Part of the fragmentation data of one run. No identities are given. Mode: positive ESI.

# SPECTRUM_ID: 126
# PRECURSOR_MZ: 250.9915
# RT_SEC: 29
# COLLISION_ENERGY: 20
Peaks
196.966:35
223.977:100
241.988:90
250.988:65
$$$$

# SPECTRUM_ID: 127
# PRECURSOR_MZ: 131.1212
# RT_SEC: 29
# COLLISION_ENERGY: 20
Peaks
86.097:100
89.071:53
$$$$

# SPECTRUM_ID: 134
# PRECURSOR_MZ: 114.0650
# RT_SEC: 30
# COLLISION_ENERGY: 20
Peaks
70.066:57
114.067:100
$$$$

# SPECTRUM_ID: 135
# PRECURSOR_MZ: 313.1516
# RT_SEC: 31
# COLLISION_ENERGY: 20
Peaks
91.055:100
95.087:24
149.024:34
311.201:36
$$$$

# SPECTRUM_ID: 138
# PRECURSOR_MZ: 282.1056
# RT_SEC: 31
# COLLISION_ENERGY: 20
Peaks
73.029:100
$$$$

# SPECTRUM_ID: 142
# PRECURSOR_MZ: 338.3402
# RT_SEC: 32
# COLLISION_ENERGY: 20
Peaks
338.345:100
$$$$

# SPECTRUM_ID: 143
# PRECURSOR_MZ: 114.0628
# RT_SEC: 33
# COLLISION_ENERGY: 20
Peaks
70.066:100
$$$$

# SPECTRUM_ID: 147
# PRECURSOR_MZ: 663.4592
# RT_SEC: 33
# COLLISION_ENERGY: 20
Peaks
663.456:100
$$$$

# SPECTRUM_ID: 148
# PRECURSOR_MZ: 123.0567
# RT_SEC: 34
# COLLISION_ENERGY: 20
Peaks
122.096:100
$$$$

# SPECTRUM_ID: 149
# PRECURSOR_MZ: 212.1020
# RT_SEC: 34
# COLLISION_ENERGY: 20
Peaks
212.096:100
$$$$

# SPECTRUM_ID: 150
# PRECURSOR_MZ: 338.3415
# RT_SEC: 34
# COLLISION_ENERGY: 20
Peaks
90.055:65
338.344:100
$$$$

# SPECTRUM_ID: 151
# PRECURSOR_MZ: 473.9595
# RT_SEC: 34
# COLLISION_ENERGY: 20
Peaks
473.956:100
$$$$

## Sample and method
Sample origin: Homo sapiens
Acquired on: Bruker Impact II QqTOF
Clinical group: decompensated NAFLD-related cirrhosis
Method: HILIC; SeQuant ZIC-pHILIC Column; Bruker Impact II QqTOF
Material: serum
Sample: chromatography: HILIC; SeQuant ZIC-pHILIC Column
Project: Cirrhosis-related metabolomics study
Repository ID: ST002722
